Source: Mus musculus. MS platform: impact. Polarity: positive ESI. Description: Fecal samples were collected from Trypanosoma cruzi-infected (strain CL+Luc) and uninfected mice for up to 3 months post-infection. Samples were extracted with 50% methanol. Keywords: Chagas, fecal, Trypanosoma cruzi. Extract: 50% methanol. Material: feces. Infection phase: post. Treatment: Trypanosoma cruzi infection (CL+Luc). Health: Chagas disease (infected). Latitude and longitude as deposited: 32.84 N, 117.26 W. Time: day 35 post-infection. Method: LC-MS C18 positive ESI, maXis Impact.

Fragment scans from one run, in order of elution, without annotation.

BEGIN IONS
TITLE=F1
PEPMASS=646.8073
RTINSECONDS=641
117.0955 44
175.1366 39
389.2531 72
409.2697 41
438.2900 52
447.2939 100
467.3121 51
505.3360 78
563.3771 70
621.4209 74
END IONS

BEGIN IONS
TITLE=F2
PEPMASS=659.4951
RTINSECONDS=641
117.0955 79
175.1370 58
389.2528 79
431.2809 70
433.2798 66
447.2938 100
491.3203 65
505.3364 80
563.3767 60
621.4197 71
END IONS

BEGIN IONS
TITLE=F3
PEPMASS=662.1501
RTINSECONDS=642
117.0953 76
389.2539 84
431.2823 69
433.2793 76
447.2947 100
489.3231 66
505.3361 96
563.3782 75
607.4040 66
621.4211 82
END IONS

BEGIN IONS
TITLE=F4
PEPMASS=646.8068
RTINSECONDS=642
117.0956 54
380.2498 43
389.2535 71
409.2705 49
438.2899 61
447.2952 100
467.3116 54
505.3368 81
563.3787 76
621.4205 76
END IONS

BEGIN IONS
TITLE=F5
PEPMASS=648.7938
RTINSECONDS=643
380.2493 54
389.2538 72
409.2697 70
438.2921 69
447.2957 100
467.3128 64
496.3329 52
505.3365 83
563.3788 78
621.4193 81
END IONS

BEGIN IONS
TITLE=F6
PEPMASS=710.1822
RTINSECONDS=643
117.0957 100
157.1270 60
175.1367 79
389.2535 62
447.2956 76
505.3376 69
563.3764 57
621.4175 68
679.4614 70
695.4578 56
END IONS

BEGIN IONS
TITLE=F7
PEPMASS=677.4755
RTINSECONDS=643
117.0951 100
175.1375 83
233.1786 63
389.2526 89
409.2696 84
447.2932 88
482.3187 65
505.3354 70
621.4169 79
651.4324 70
END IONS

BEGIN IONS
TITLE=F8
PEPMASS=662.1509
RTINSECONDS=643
117.0955 79
389.2542 77
431.2815 64
433.2801 72
447.2948 100
491.3209 76
505.3358 87
563.3783 71
607.4048 66
621.4192 76
END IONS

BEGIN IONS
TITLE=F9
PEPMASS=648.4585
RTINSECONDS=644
380.2495 48
389.2531 76
409.2701 60
438.2919 60
447.2946 100
467.3119 66
496.3334 45
505.3372 84
563.3794 74
621.4207 83
END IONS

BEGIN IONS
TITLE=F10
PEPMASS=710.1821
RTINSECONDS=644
117.0956 100
157.1265 53
175.1372 79
389.2542 57
447.2955 89
475.3102 55
505.3360 81
563.3801 67
621.4217 59
679.4616 70
END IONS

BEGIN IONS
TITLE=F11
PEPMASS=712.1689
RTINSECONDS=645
117.0960 93
389.2547 90
417.2663 75
446.2867 77
447.2930 100
504.3300 66
505.3374 83
563.3786 72
621.4209 85
679.4607 72
END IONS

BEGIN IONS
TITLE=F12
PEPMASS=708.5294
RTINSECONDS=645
117.0957 100
175.1363 73
389.2542 66
446.2890 67
447.2962 89
475.3087 63
505.3358 80
563.3778 73
621.4200 85
679.4612 73
END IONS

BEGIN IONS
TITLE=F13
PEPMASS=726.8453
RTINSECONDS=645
117.0953 82
409.2700 75
438.2900 77
439.2817 80
447.2942 100
468.3030 90
497.3235 82
505.3370 82
563.3763 75
621.4197 84
END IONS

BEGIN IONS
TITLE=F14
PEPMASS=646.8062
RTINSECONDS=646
117.0957 51
380.2483 48
389.2540 76
409.2702 52
438.2914 62
447.2952 100
467.3106 55
505.3361 91
563.3783 75
621.4210 83
END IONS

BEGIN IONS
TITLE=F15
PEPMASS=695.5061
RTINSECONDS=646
117.0952 100
175.1365 76
389.2523 71
419.2636 69
447.2950 96
453.2961 69
505.3347 80
563.3794 75
621.4196 67
679.4603 68
END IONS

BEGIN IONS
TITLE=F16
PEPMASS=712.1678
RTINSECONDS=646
117.0955 78
389.2528 67
417.2672 70
446.2889 80
447.2944 100
475.3089 75
504.3305 81
505.3360 75
621.4178 71
679.4612 81
END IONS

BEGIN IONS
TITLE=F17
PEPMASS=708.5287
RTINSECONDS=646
117.0955 100
175.1365 85
417.2663 80
446.2865 84
447.2957 98
475.3087 89
505.3351 91
621.4206 93
679.4619 86
695.4575 79
END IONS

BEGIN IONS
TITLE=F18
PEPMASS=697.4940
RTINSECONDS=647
117.0956 76
389.2541 76
409.2711 76
424.2746 80
447.2945 100
453.2952 75
467.3126 78
482.3167 84
621.4189 74
679.4611 83
END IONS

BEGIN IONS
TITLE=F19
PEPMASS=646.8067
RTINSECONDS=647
117.0955 46
380.2479 47
389.2529 81
409.2693 53
438.2904 57
447.2951 100
467.3116 52
505.3357 82
563.3774 76
621.4189 81
END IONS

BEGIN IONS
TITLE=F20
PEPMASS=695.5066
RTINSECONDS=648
117.0954 100
175.1370 83
389.2518 70
419.2630 77
447.2939 96
453.2955 73
505.3365 82
563.3788 81
621.4205 83
679.4615 84
END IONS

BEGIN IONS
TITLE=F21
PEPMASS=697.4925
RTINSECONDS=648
117.0955 88
389.2532 87
424.2736 82
447.2940 86
453.2954 100
482.3157 85
505.3372 95
511.3371 83
621.4189 79
679.4604 88
END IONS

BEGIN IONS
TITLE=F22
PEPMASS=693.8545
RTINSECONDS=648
117.0953 78
175.1367 78
389.2525 72
395.2543 73
409.2687 69
447.2948 100
453.2953 68
505.3354 94
621.4197 76
679.4617 79
END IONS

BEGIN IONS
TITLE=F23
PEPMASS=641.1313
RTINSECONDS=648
117.0956 71
175.1368 48
380.2495 43
389.2539 80
409.2688 45
447.2944 100
467.3111 43
505.3361 95
563.3773 87
621.4188 80
END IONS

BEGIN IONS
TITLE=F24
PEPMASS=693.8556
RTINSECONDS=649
117.0949 90
175.1365 78
424.2733 73
447.2928 100
453.2941 75
477.3050 72
505.3344 90
563.3751 88
621.4166 86
679.4592 89
END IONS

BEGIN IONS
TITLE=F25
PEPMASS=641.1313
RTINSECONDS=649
117.0949 57
175.1357 48
389.2518 67
409.2689 41
438.2900 48
447.2930 100
467.3095 43
505.3359 87
563.3773 75
621.4179 76
END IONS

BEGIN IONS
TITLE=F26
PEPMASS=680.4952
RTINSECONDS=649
117.0957 38
447.2925 36
505.3359 37
677.4560 100
677.7085 72
677.9585 59
678.1264 36
678.2125 35
678.4541 59
678.7004 49
END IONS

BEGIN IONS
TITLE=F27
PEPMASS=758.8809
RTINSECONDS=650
99.0854 50
117.0956 100
157.1262 70
175.1366 91
233.1769 54
519.3342 49
755.1726 60
755.5099 78
755.8422 95
756.5110 52
END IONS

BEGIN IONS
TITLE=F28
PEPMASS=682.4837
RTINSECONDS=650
117.0953 100
389.2530 84
433.2810 76
447.2950 94
505.3351 71
563.3768 80
621.4176 76
679.4592 89
680.4649 79
680.7199 69
END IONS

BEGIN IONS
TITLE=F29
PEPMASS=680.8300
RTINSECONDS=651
117.0952 55
389.2524 59
447.2925 70
505.3341 53
563.3758 58
621.4174 61
677.4565 82
677.7081 100
677.9580 73
678.4524 60
END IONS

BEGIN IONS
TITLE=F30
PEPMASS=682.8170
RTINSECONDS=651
117.0951 85
409.2680 71
431.2828 86
433.2786 79
447.2923 100
460.3047 80
505.3352 78
563.3769 70
621.4189 74
679.4574 85
END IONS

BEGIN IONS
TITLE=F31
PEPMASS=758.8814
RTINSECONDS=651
99.0849 37
117.0956 100
157.1264 39
175.1360 70
233.1789 39
447.2953 41
461.2919 37
679.4609 41
755.5101 51
755.8440 37
END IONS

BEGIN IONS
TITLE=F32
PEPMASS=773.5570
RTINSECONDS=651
117.0954 100
157.1259 50
175.1372 72
233.1784 58
447.2948 50
505.3379 51
621.4165 49
679.4597 52
737.5044 54
769.8474 47
END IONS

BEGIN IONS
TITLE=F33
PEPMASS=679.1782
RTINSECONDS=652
117.0952 88
431.2815 62
433.2798 67
447.2924 85
460.3010 64
489.3224 67
505.3367 63
621.4172 66
665.4450 72
677.4564 100
END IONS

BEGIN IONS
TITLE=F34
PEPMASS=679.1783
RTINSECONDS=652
117.0953 80
389.2536 65
431.2828 84
433.2792 73
447.2951 100
505.3369 75
563.3784 65
621.4183 78
665.4460 77
677.4554 72
END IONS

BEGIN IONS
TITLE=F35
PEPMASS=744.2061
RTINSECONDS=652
115.0800 43
117.0953 100
175.1362 66
233.1782 40
447.2914 43
679.4600 37
740.4899 53
740.8326 73
741.1694 62
741.5004 45
END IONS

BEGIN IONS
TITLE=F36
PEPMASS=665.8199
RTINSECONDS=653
117.0959 48
389.2520 43
438.2908 34
447.2943 56
505.3341 59
621.4188 45
662.7839 83
663.1206 100
663.4537 75
663.7893 36
END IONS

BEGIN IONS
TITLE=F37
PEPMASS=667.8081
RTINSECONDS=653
117.0955 58
389.2538 70
409.2688 69
438.2905 79
447.2945 100
467.3124 58
496.3338 68
505.3349 73
563.3775 59
621.4217 72
END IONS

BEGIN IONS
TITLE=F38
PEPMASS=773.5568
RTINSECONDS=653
99.0857 46
117.0954 100
175.1368 65
447.2925 55
454.2847 45
512.3271 50
563.3760 49
621.4160 43
679.4598 53
737.5038 40
END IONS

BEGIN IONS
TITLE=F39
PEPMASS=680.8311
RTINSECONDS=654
117.0955 94
389.2526 77
431.2806 73
433.2780 87
447.2930 100
491.3193 85
505.3339 100
563.3768 83
621.4189 90
665.4447 86
END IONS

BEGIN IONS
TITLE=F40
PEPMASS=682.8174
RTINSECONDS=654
409.2680 87
431.2807 96
433.2776 99
438.2888 94
447.2930 97
460.3026 100
505.3341 88
621.4170 85
665.4435 85
679.4597 86
END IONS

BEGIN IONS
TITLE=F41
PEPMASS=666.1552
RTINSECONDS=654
380.2488 56
389.2515 65
409.2701 59
438.2897 59
447.2934 100
467.3097 66
496.3304 56
505.3355 88
563.3766 81
621.4178 84
END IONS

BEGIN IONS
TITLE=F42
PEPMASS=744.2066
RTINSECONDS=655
99.0844 51
117.0951 100
175.1365 79
233.1773 60
447.2930 64
505.3351 51
563.3772 58
737.4995 50
739.4844 52
740.8325 64
END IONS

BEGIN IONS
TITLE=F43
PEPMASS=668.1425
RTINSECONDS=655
380.2472 69
389.2510 87
409.2685 90
438.2886 89
447.2922 100
467.3091 89
496.3309 65
505.3344 78
563.3766 78
621.4169 72
END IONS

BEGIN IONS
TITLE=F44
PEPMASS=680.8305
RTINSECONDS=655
117.0954 92
389.2524 87
431.2796 76
433.2779 84
447.2937 100
491.3195 86
505.3334 91
563.3763 86
621.4186 91
665.4452 80
END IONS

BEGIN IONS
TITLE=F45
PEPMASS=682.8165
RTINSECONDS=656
389.2522 86
402.2613 80
431.2814 85
433.2784 86
438.2889 78
447.2945 100
460.3034 85
489.3235 80
621.4171 79
679.4598 98
END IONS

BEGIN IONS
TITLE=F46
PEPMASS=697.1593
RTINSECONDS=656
117.0949 98
389.2523 75
447.2964 72
453.2940 76
467.3100 69
482.3134 69
505.3354 75
511.3356 69
679.4663 73
693.7097 100
END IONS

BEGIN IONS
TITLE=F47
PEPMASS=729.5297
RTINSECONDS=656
117.0948 100
157.1263 66
175.1367 82
389.2503 66
417.2663 55
446.2865 54
447.2928 66
563.3759 59
621.4193 54
726.4897 60
END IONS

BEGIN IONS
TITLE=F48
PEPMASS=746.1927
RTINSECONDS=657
117.0954 100
438.2908 82
439.2817 100
447.2916 84
468.3012 92
497.3245 84
526.3424 92
555.3632 85
679.4593 98
737.5003 84
END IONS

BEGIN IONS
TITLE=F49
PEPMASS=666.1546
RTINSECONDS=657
117.0957 54
175.1369 42
389.2533 72
409.2701 62
438.2911 63
447.2948 100
467.3121 53
505.3371 86
563.3796 76
621.4209 81
END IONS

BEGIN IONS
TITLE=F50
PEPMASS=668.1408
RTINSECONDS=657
380.2489 57
389.2536 76
409.2699 79
438.2899 80
447.2953 100
467.3124 79
496.3324 68
505.3377 79
563.3781 72
621.4203 78
END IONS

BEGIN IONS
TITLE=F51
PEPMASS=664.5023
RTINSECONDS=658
117.0956 53
380.2500 49
389.2534 84
409.2703 72
438.2906 75
447.2949 100
467.3117 66
505.3366 79
563.3793 76
621.4207 77
END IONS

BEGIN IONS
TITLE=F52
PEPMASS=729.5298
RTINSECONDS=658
99.0858 62
117.0957 100
175.1369 90
389.2544 63
446.2879 76
447.2935 75
505.3359 68
563.3783 72
621.4196 66
679.4599 73
END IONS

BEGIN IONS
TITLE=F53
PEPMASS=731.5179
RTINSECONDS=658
117.0956 100
389.2520 77
417.2676 88
446.2866 100
447.2936 97
467.3121 76
475.3091 88
505.3376 83
621.4214 87
679.4599 93
END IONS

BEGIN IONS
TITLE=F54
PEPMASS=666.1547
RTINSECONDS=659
117.0952 53
389.2534 74
409.2694 66
438.2896 71
447.2950 100
467.3109 60
496.3310 55
505.3361 89
563.3766 90
621.4196 94
END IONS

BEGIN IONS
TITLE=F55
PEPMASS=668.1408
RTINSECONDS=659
380.2489 56
389.2523 73
409.2695 76
438.2901 79
447.2950 100
467.3105 80
496.3309 51
505.3358 76
563.3775 72
621.4192 78
END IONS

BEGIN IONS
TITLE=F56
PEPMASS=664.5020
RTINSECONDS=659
380.2484 55
389.2527 73
409.2697 67
438.2907 81
447.2935 100
467.3107 64
496.3331 58
505.3366 86
563.3779 76
621.4196 81
END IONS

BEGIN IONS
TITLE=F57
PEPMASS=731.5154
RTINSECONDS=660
117.0954 90
409.2691 78
446.2872 99
447.2950 100
475.3062 85
504.3288 88
505.3354 88
563.3765 86
621.4174 86
679.4606 81
END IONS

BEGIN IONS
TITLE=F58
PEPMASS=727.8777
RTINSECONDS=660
117.0957 100
175.1365 68
446.2883 66
447.2940 83
475.3066 66
504.3305 60
505.3347 67
533.3500 60
679.4620 66
725.4881 76
END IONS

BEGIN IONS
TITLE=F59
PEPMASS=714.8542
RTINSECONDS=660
117.0950 100
175.1369 73
424.2746 68
447.2944 82
453.2962 66
467.3123 61
505.3368 74
563.3755 67
621.4175 69
679.4643 85
END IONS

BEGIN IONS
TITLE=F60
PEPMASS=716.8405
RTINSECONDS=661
117.0954 100
389.2523 80
395.2538 82
424.2742 91
447.2943 91
453.2955 90
467.3105 91
482.3148 88
679.4645 86
709.4718 82
END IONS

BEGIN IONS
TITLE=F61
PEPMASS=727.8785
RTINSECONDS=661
117.0952 100
175.1367 84
389.2517 72
409.2694 78
446.2866 80
447.2941 89
505.3338 83
563.3773 77
679.4587 77
725.4871 72
END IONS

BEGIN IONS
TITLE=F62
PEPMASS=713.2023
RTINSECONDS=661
117.0952 100
175.1366 66
419.2606 65
424.2740 74
447.2945 93
453.2957 87
482.3173 77
505.3373 74
621.4191 70
679.4614 77
END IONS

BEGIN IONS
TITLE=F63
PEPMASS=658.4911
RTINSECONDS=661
117.0955 81
389.2523 84
438.2920 66
447.2926 100
467.3130 78
505.3356 91
563.3749 62
655.4435 68
655.6982 86
655.9445 88
END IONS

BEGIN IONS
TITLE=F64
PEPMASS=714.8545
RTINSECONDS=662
117.0956 100
175.1362 87
389.2535 73
424.2754 65
447.2952 87
482.3167 67
505.3341 78
563.3764 65
679.4643 82
709.4702 72
END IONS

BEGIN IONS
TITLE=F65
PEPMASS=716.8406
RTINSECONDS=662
117.0954 84
409.2704 88
424.2746 100
438.2904 82
447.2967 86
453.2970 100
482.3177 96
511.3379 91
679.4629 81
709.4739 77
END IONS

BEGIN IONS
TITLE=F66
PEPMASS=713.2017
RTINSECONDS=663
117.0957 89
175.1373 82
419.2628 81
447.2951 100
453.2961 97
467.3127 82
482.3191 75
505.3370 81
621.4178 79
679.4617 95
END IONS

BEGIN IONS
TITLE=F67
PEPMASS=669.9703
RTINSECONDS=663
667.4578 86
667.7924 100
668.1270 63
668.4619 29
END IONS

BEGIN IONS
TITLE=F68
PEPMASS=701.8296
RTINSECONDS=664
117.0953 100
402.2609 82
431.2812 77
433.2792 91
447.2961 90
460.3044 78
489.3225 79
505.3370 79
563.3767 79
679.4590 79
END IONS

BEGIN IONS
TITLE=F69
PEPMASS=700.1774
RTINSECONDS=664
117.0958 68
175.1363 59
389.2544 60
433.2797 60
447.2953 68
460.3037 58
505.3349 74
563.3785 58
679.4604 63
697.1453 100
END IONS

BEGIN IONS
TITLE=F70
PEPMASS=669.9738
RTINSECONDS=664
667.4572 84
667.7916 100
668.1262 63
668.4608 28
END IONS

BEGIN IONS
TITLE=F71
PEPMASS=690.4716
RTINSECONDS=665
667.4574 75
667.7914 92
668.1264 60
668.4618 29
668.7982 16
686.8036 51
687.1378 100
687.4722 67
687.8087 31
688.4755 18
END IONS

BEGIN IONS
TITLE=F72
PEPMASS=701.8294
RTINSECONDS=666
117.0949 93
389.2508 90
431.2819 92
438.2889 86
447.2937 96
460.3024 97
489.3227 90
505.3354 84
563.3763 85
679.4599 100
END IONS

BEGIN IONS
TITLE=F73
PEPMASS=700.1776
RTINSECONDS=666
117.0952 100
175.1366 76
389.2546 62
438.2896 69
447.2945 79
460.3026 65
505.3351 65
621.4188 74
665.4446 64
679.4604 70
END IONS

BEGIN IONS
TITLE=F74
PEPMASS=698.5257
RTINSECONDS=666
117.0957 100
409.2677 85
431.2816 84
433.2774 71
447.2935 78
460.3025 83
489.3225 75
491.3193 70
621.4181 70
679.4604 77
END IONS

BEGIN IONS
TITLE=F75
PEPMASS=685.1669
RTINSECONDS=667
117.0960 29
447.2945 38
467.3102 27
563.3792 30
621.4181 26
679.4616 30
682.1344 78
682.2070 32
682.4650 100
682.8002 56
END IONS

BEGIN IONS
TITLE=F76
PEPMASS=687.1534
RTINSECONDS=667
389.2542 78
409.2699 77
438.2906 73
447.2944 82
467.3119 70
505.3361 75
621.4211 75
667.4592 93
667.7917 100
679.4611 72
END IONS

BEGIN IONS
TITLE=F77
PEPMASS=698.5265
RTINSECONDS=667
117.0958 100
175.1377 69
402.2617 71
431.2826 80
433.2792 71
447.2948 88
505.3350 69
621.4186 73
665.4466 70
679.4598 73
END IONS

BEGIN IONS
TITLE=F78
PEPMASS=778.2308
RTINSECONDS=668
99.0857 61
117.0953 100
157.1267 55
175.1373 80
389.2540 52
447.2957 63
496.3364 49
505.3382 61
679.4603 54
737.5051 51
END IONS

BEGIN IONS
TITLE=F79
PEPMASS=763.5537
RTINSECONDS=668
117.0954 100
157.1262 58
175.1376 85
439.2795 50
447.2932 54
563.3783 48
679.4632 65
737.5021 48
760.1825 64
760.5158 57
END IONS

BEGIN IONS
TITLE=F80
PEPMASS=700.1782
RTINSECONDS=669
117.0957 100
431.2806 69
433.2785 73
447.2949 82
460.3043 75
505.3362 69
607.4045 66
621.4223 80
665.4458 66
679.4604 74
END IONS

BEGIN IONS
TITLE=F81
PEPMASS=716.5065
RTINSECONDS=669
117.0953 95
389.2542 77
424.2770 99
447.2945 100
453.2955 85
482.3180 84
511.3380 85
563.3802 79
714.2310 81
714.4846 80
END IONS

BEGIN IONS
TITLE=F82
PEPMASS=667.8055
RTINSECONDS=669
380.2472 85
389.2540 97
409.2700 95
438.2920 93
447.2959 98
496.3330 77
505.3354 98
525.3535 69
563.3782 83
621.4199 100
END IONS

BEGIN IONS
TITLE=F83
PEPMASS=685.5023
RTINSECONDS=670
389.2530 76
409.2703 65
438.2892 77
447.2945 100
467.3117 64
496.3340 61
505.3358 81
563.3789 85
621.4202 82
679.4621 94
END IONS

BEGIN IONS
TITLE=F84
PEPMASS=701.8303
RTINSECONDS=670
117.0951 82
402.2607 73
431.2814 96
433.2785 71
438.2888 84
447.2929 100
460.3036 81
489.3234 75
621.4172 75
679.4603 84
END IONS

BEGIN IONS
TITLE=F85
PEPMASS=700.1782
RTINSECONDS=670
117.0954 100
402.2605 78
431.2808 81
433.2776 87
447.2941 85
491.3188 77
505.3356 93
621.4186 79
665.4427 97
679.4617 84
END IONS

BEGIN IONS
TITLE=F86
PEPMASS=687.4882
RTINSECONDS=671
389.2525 69
409.2690 81
438.2891 100
447.2931 95
467.3110 82
496.3316 72
505.3345 75
563.3766 69
621.4184 69
679.4592 87
END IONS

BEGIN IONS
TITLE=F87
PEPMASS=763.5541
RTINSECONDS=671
117.0952 100
157.1270 53
175.1370 65
381.2383 51
468.3007 60
497.3242 51
505.3343 58
621.4178 53
679.4604 55
739.4786 52
END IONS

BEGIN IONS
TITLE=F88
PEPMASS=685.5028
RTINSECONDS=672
117.0956 63
389.2521 76
409.2686 74
438.2885 76
447.2934 100
467.3111 73
505.3353 88
563.3776 87
621.4178 86
679.4614 96
END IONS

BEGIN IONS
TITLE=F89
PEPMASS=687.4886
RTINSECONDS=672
389.2522 71
409.2691 95
438.2896 100
447.2948 94
467.3109 91
496.3316 80
505.3357 76
563.3770 71
621.4186 84
679.4606 85
END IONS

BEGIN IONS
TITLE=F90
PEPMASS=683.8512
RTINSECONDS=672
389.2531 70
409.2690 79
438.2897 83
447.2934 93
467.3113 87
496.3316 64
505.3370 81
563.3769 72
621.4203 88
679.4615 100
END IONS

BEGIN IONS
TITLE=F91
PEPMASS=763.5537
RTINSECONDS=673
117.0948 100
175.1361 91
409.2687 61
438.2884 58
439.2795 76
447.2954 85
467.3098 62
679.4582 75
681.4428 57
737.5074 60
END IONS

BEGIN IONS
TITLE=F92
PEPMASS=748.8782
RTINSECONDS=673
117.0952 100
175.1365 59
446.2882 63
447.2915 65
475.3086 75
505.3346 81
533.3479 58
563.3782 57
679.4564 59
737.5034 65
END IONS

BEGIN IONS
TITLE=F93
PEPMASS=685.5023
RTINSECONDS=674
117.0955 66
389.2536 74
409.2694 69
438.2901 67
447.2950 99
467.3114 69
505.3363 91
563.3776 77
621.4190 86
679.4606 100
END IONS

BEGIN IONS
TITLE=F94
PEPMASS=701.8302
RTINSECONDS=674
389.2512 84
402.2623 100
409.2694 91
431.2832 99
433.2787 85
438.2915 93
447.2944 95
460.3036 85
467.3104 87
679.4601 88
END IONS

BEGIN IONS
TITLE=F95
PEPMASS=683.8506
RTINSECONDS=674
389.2539 79
409.2693 76
438.2910 85
447.2943 100
467.3112 82
496.3327 74
505.3357 81
563.3781 78
621.4197 87
679.4614 96
END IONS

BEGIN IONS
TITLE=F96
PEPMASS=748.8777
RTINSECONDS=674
117.0957 100
175.1360 66
417.2670 55
446.2883 50
447.2935 74
475.3072 62
563.3781 57
621.4181 65
679.4618 61
737.5035 59
END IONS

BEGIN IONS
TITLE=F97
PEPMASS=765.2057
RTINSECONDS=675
117.0950 93
175.1371 66
389.2535 66
409.2673 59
438.2907 60
439.2784 63
447.2959 62
468.3016 100
497.3219 74
526.3435 69
END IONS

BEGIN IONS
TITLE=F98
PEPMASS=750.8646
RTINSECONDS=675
117.0960 95
417.2673 84
438.2909 86
446.2868 100
447.2951 90
467.3117 85
475.3083 80
504.3301 84
505.3378 87
737.5056 75
END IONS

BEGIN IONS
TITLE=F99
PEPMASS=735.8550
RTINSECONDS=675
117.0957 92
395.2533 70
424.2755 76
438.2880 71
447.2961 100
453.2958 84
467.3107 78
482.3165 84
505.3367 71
651.4299 71
END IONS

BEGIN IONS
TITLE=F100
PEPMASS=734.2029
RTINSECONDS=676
117.0959 100
175.1371 95
424.2759 74
447.2935 84
467.3109 69
477.3073 68
482.3195 68
621.4194 74
686.8089 81
687.1395 69
END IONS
